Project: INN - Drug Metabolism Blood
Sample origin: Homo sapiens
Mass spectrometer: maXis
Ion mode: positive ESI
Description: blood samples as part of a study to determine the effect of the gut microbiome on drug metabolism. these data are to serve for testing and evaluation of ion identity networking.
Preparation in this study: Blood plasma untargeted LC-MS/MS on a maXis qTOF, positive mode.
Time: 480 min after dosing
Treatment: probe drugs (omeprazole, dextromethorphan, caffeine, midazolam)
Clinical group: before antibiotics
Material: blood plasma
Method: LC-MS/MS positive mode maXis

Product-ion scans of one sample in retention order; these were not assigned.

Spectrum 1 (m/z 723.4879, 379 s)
131.162 2
137.049 2
175.102 2
337.273 2
357.111 2
361.272 6
364.248 3
439.215 2
441.205 2
495.265 8
496.274 3
551.329 5
552.354 2
563.466 2
588.937 2
589.247 2
607.387 7
663.395 2
663.458 18
664.456 8
679.473 2
684.541 2
685.437 100
686.376 2
686.440 45
686.595 2
687.437 9
704.445 3

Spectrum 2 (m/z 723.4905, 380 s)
107.957 1
174.873 2
198.869 1
217.203 1
235.159 2
279.278 2
298.130 2
361.278 4
416.264 1
420.815 2
439.197 5
486.848 1
495.261 6
496.266 2
551.318 4
552.332 3
553.331 2
557.034 1
577.598 2
607.390 10
608.400 3
609.399 2
663.456 14
664.462 6
685.252 2
685.437 100
686.438 33
687.450 5

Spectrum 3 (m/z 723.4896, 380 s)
208.892 1
226.227 2
361.278 2
383.141 2
439.218 1
489.439 1
495.269 6
496.264 2
551.329 4
552.329 4
553.325 1
585.533 1
586.532 2
607.393 7
608.398 2
609.389 1
663.400 1
663.458 11
664.460 10
665.460 4
685.259 1
685.437 100
686.440 35
687.431 7
688.047 1
721.460 1
721.508 1

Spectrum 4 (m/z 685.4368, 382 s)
190.901 1
685.435 100

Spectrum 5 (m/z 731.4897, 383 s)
184.072 33
184.899 11
190.904 7
326.791 8
361.792 7
380.872 7
381.297 10
388.146 9
440.987 11
473.231 10
494.124 8
507.253 7
512.298 9
519.266 7
551.301 8
587.553 9
589.094 8
589.637 8
613.451 8
663.470 10
685.424 15
686.429 43
687.443 100
688.096 16
688.444 47
688.956 11
692.912 9
715.602 14

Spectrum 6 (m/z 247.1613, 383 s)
107.061 8
124.088 100
128.961 5
148.086 4
163.968 6
165.112 8
179.105 7
189.117 9
190.134 9
205.098 7
247.164 12

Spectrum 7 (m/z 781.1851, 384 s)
116.105 3
149.045 7
149.128 3
184.073 75
223.062 4
225.053 4
299.062 5
301.060 3
309.134 3
319.219 3
342.019 4
342.770 4
355.065 8
356.069 4
357.063 12
371.106 6
372.105 6
373.093 4
375.022 3
377.764 3
446.124 4
505.109 4
570.388 4
713.366 3
755.013 4
779.495 5
779.558 6
781.186 100

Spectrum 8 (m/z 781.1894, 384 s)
116.084 3
116.112 3
118.970 3
149.038 5
184.072 39
207.031 5
227.202 3
281.055 6
299.060 8
299.185 3
301.062 6
342.762 3
355.069 9
356.070 6
357.059 6
359.030 6
361.022 4
371.105 16
372.103 3
373.097 5
374.089 4
429.094 3
430.091 6
432.087 3
441.756 3
446.120 5
447.113 9
781.187 100

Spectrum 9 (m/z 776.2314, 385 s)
184.070 58
207.035 14
223.063 27
224.068 11
281.052 11
299.064 69
300.062 11
301.047 16
341.017 35
342.021 23
355.067 98
356.077 42
357.076 24
359.062 11
371.101 100
372.105 58
373.092 18
374.094 20
389.301 11
415.038 15
429.087 49
430.092 16
431.087 19
445.116 57
446.116 13
503.114 38
505.113 16
520.147 11

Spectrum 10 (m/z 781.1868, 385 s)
167.048 2
184.074 21
185.077 3
186.080 3
195.094 2
206.895 3
208.032 2
227.019 3
281.047 3
283.041 5
299.066 5
300.067 5
321.738 2
342.017 3
355.078 3
356.049 3
357.066 5
361.019 3
371.097 12
372.105 7
430.092 4
446.118 4
546.647 2
663.450 3
664.493 2
778.554 3
779.553 3
781.191 100

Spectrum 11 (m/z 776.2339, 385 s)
184.072 59
207.034 13
223.064 38
224.063 15
239.091 14
266.999 16
281.047 24
282.061 10
283.046 12
285.002 16
297.077 20
299.066 36
341.027 10
342.017 12
355.068 88
356.069 30
357.074 28
359.037 15
371.102 100
372.107 34
429.083 16
430.089 15
445.118 31
446.129 10
448.112 11
503.110 17
524.683 10
634.693 20

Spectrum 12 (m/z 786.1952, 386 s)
124.089 14
125.079 6
184.073 8
185.075 9
185.185 5
198.849 4
284.819 9
310.207 7
375.055 5
400.729 5
400.778 6
416.094 4
461.399 6
498.867 5
553.400 4
559.513 6
615.577 4
651.531 9
663.448 7
782.180 77
783.101 8
783.186 100
783.333 5
783.577 6
784.126 9
784.191 73
784.519 5
784.588 15

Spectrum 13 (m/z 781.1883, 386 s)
107.965 8
146.981 8
184.073 74
185.077 5
223.073 6
266.978 5
283.845 5
300.070 10
303.056 6
310.180 5
311.283 5
355.070 6
356.074 18
361.025 6
362.027 5
371.101 18
372.112 11
373.094 21
376.970 5
379.900 7
446.117 9
449.966 6
461.891 5
469.321 6
533.600 5
607.396 6
778.523 11
781.182 100

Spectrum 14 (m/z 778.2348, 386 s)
149.043 25
184.073 100
192.954 33
231.177 21
278.972 22
282.803 36
297.081 55
299.061 27
301.055 31
341.010 25
342.020 21
342.777 24
355.069 97
356.065 47
361.020 27
370.746 23
371.097 66
387.297 21
439.125 29
445.125 24
445.145 30
503.149 24
505.097 31
520.891 32
556.251 26
674.248 32
758.336 25
774.524 24

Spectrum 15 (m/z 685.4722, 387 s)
80.946 54
99.081 70
153.044 66
177.015 72
218.042 74
238.845 60
274.102 78
298.872 56
381.275 46
402.198 66
426.949 66
433.453 48
437.987 100
498.178 62
514.196 54
518.304 48
519.425 46
519.456 66
538.483 52
552.604 74
617.475 50
620.772 52
621.987 60
626.377 82
640.087 46
682.480 52
682.623 48
683.619 80

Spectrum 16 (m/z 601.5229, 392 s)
80.949 69
107.968 62
167.107 62
178.132 100
182.867 71
198.859 67
204.982 79
209.979 56
239.016 71
244.116 75
250.051 65
291.155 73
302.801 56
305.125 62
306.975 85
317.865 71
319.186 62
333.171 69
349.045 71
386.747 62
427.368 54
431.770 75
433.005 54
542.469 56
544.392 67
569.365 79
599.307 65
599.437 54

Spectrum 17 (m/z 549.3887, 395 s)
80.948 34
116.995 26
182.888 21
200.858 21
223.875 28
238.113 35
243.901 20
253.110 46
268.128 46
278.153 25
282.283 34
291.870 37
295.152 43
298.349 100
320.978 25
323.883 21
341.986 18
349.197 61
380.060 23
384.690 20
428.829 33
441.724 40
482.689 26
494.144 28
507.990 43
547.468 65
547.545 57
549.389 65

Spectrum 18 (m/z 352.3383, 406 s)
75.025 10
75.044 5
82.944 5
87.062 4
93.040 7
96.034 4
99.061 11
101.073 4
127.097 12
133.104 3
145.103 7
147.119 3
167.179 3
176.062 4
181.042 4
189.065 4
206.894 3
216.922 3
218.209 4
235.209 3
287.910 3
309.304 7
311.315 3
329.213 3
329.322 100
330.335 9
331.336 4
352.342 27

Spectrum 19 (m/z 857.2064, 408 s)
214.781 6
223.061 7
237.974 6
255.085 5
265.030 7
278.811 6
281.887 10
285.008 5
361.015 6
362.032 6
369.086 7
372.092 6
373.080 8
432.070 6
436.807 7
447.119 11
508.906 6
527.624 6
604.345 6
656.697 6
657.338 8
687.010 5
687.810 8
700.378 5
737.056 5
833.001 7
855.209 100
857.211 73

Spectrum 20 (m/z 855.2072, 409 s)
223.062 3
224.061 6
227.032 3
270.984 3
299.070 6
337.249 3
342.020 4
351.005 3
355.071 6
356.070 7
357.067 14
359.066 5
365.268 3
371.096 9
372.098 8
373.104 7
374.098 4
430.095 5
431.077 6
432.086 6
433.685 3
445.108 3
445.172 3
446.115 4
449.120 4
676.918 3
816.263 3
855.205 100

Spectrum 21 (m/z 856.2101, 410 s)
178.982 4
223.063 6
224.906 4
240.096 4
271.323 4
280.818 4
281.056 4
283.051 7
285.006 4
301.055 4
316.208 4
339.183 4
344.008 4
355.066 15
356.071 11
357.066 4
371.097 11
373.098 8
417.333 4
429.073 5
437.183 4
446.115 7
448.123 4
458.084 4
515.892 4
686.492 4
840.695 6
856.206 100

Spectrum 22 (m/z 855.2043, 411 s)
194.099 8
207.968 8
216.921 11
243.869 7
285.009 10
300.061 7
338.758 8
342.779 15
350.980 7
355.070 24
356.066 8
357.074 14
371.099 9
372.100 28
409.187 9
446.120 20
447.119 29
560.503 8
621.370 10
771.987 9
789.463 8
790.869 8
793.675 7
794.498 8
805.781 7
813.924 10
817.230 10
855.210 100

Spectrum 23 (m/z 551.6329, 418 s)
116.002 11
155.029 7
181.103 9
190.906 12
192.957 6
196.016 11
211.092 11
235.050 6
254.063 7
310.309 8
322.974 8
326.937 7
327.064 7
361.086 8
372.714 7
374.734 6
387.156 12
388.837 12
409.792 8
423.186 9
463.488 8
494.169 9
502.889 6
505.212 8
511.030 8
514.976 13
536.507 6
551.634 100

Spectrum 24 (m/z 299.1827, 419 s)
76.908 5
90.975 7
107.965 5
184.890 12
185.893 10
214.882 5
253.180 5
255.319 8
270.974 7
299.180 100

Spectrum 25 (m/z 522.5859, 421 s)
190.891 88
210.890 78
216.932 100
232.960 63
274.105 68
282.973 78
299.115 61
330.815 49
330.844 76
337.972 83
338.757 61
351.135 66
383.310 63
456.792 49
475.996 73
479.384 41
485.153 39

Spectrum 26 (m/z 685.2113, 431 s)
82.947 32
191.903 33
198.867 35
206.891 28
216.061 37
216.924 69
243.051 30
270.989 30
285.002 34
290.822 40
355.077 51
357.787 34
359.835 38
365.255 41
397.947 33
429.086 100
431.090 59
432.083 30
488.883 28
494.973 36
542.875 33
565.963 39
569.383 58
570.390 39
648.044 37
667.621 29
683.440 54
685.219 42

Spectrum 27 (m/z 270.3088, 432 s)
82.947 65
111.115 100
132.993 43
153.026 77
186.219 65
189.116 82
212.229 67
232.971 73

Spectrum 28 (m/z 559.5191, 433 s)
80.948 14
132.988 8
170.004 11
208.891 5
216.925 9
218.910 9
223.882 8
226.948 7
254.107 7
259.071 7
264.846 7
277.068 6
280.158 8
298.858 5
303.904 6
322.807 5
379.175 6
404.748 5
404.776 4
425.305 5
433.765 7
440.893 5
513.087 6
526.414 5
556.528 5
557.436 7
557.508 5
559.519 100

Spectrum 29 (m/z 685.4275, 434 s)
183.965 56
190.924 67
196.866 58
304.018 54
312.982 58
320.951 58
339.885 56
346.807 60
349.841 56
359.042 69
371.094 67
389.908 58
401.842 58
402.995 58
429.086 96
432.083 92
461.293 62
485.701 56
504.842 62
511.176 100
518.711 63
522.973 67
524.987 56
527.914 54
615.974 56
620.728 71
637.474 58
638.259 62

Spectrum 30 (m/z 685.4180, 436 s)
175.009 43
212.843 48
216.922 43
225.036 45
245.119 49
245.901 55
252.063 48
266.851 40
285.063 49
297.786 51
312.923 63
325.837 100
328.932 46
356.817 42
360.001 52
381.311 57
401.752 51
425.734 42
446.985 40
493.798 43
494.767 42
503.871 48
531.483 46
558.200 57
567.772 49
596.736 45
683.340 42
683.434 40
